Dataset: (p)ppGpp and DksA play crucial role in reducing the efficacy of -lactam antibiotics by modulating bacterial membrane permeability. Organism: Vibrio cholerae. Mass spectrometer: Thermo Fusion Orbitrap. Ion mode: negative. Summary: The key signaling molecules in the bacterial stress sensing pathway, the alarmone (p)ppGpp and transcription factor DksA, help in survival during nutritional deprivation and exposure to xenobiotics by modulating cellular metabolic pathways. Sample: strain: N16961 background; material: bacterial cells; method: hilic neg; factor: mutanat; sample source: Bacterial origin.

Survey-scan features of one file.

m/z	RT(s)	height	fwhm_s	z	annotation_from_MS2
134.8659	3	8.0e4	13	-
132.8677	5	2.4e5	11	-
134.8647	5	1.4e5	12	-
160.8419	17	1.8e5	41	-
162.8390	21	1.7e5	39	1
116.9284	47	1.8e5	12	-
298.1013	49	9.2e4	7	2
561.2331	49	7.8e4	7	1
299.0997	49	6.6e4	7	2
666.0601	51	4.4e6	7	1
664.0658	51	2.3e5	7	1
321.2107	53	4.4e5	7	1	C16H33O4S-
349.2417	53	6.6e4	5	-
339.1999	54	2.0e7	7	1
325.1844	54	1.9e7	7	1	C18H29O3S-
265.1481	54	1.4e7	7	1	C12H26O4S [M-H]-
293.1794	54	1.3e7	7	1	C14H29O4S-
485.2825	54	2.6e6	7	1
473.2825	54	2.1e6	7	1	C28H42O4P-
337.2056	54	1.5e6	7	1
309.1744	54	1.3e6	7	1
353.2003	54	5.6e5	9	1
381.2316	54	5.4e5	7	1
353.2154	54	4.1e5	7	1
425.2578	54	2.1e5	7	1	C20H41O7S-
134.8945	54	1.5e5	7	-
423.1613	54	1.3e5	7	-
437.1769	54	9.2e4	7	-
409.1456	54	8.7e4	7	-
307.1951	54	8.0e4	7	1
367.2312	54	5.6e4	7	-
311.1688	56	9.5e6	7	1	C17H27O3S-
297.1531	56	2.1e6	7	1	C16H25O3S-
397.2265	56	2.1e5	7	1
337.1846	56	1.2e5	7	-
323.1691	56	8.6e4	7	-
441.2527	56	7.6e4	7	1
469.2841	56	7.5e4	7	-
745.5024	58	6.4e6	9	1	PG 34:2, C40H75O10P [M-H]-
275.1689	58	5.5e5	7	1	C14H27O3S-
773.5339	58	3.0e5	9	1	PG 36:2, C42H79O10P [M-H]-
759.5183	58	1.3e5	9	1	PG 35:2, C41H77O10P [M-H]-
719.4868	60	1.7e7	9	1	PG 32:1, C38H73O10P [M-H]-
717.4717	60	4.5e6	7	1	PG 32:2, C38H71O10P [M-H]-
693.4713	60	2.4e6	7	1
691.4558	60	1.2e6	7	1	PG 30:1, C36H69O10P [M-H]-
665.4404	60	1.7e5	7	1
689.4401	60	1.0e5	7	1
733.5028	60	9.0e4	9	1
705.4716	60	6.3e4	7	-
351.2905	62	1.3e6	7	1	C22H39O3-
323.2592	62	1.1e6	9	1	C20H35O3-
588.4382	62	3.5e5	7	1
485.0687	62	2.5e5	7	-
299.2592	62	2.4e5	11	1	C18H35O3-
528.4170	62	2.3e5	7	-
616.4694	62	1.7e5	7	-
337.2749	62	1.5e5	7	-
574.4228	62	1.1e5	7	-
307.3007	62	1.0e5	7	-
735.4825	62	9.7e4	7	1
250.1451	62	5.7e4	9	-
255.2329	63	5.3e7	7	1
283.2643	63	2.2e7	7	1
281.2487	63	1.2e7	7	1
112.9854	63	3.3e6	7	1
126.9048	63	1.5e6	7	-
443.2473	63	8.8e5	7	1	C23H39O6S-
251.2019	63	8.4e5	7	1
488.2377	63	7.6e5	5	-
269.2486	63	6.9e5	7	1	C17H33O2-
658.5167	63	5.1e5	5	-
279.2331	63	5.0e5	7	-
68.9955	63	4.0e5	7	-
295.2279	63	2.8e5	7	1
239.1289	63	2.4e5	7	-
295.2643	63	2.2e5	7	-
381.2799	63	2.0e5	7	-
267.2330	63	2.0e5	7	-
301.2385	63	1.7e5	7	-
279.2695	63	1.6e5	7	-
381.2413	63	1.3e5	7	-
309.2435	63	1.2e5	7	-
329.2698	63	8.1e4	7	-
643.4345	63	7.3e4	9	1
671.4658	63	6.0e4	16	1
227.2017	65	6.8e7	7	1
253.2175	65	2.8e7	7	1
389.2910	65	2.3e7	7	1
374.2450	65	1.6e7	7	1
434.2660	65	1.6e7	7	1
417.3222	65	1.4e7	7	1	C23H45O6-
420.2504	65	4.2e6	9	1
269.2123	65	4.1e6	7	1
602.4539	65	2.9e6	7	1
365.2465	65	2.8e6	5	1
410.2216	65	2.5e6	7	1
375.2752	65	2.5e6	7	1
393.2777	65	2.5e6	7	-
403.3065	65	1.8e6	7	1
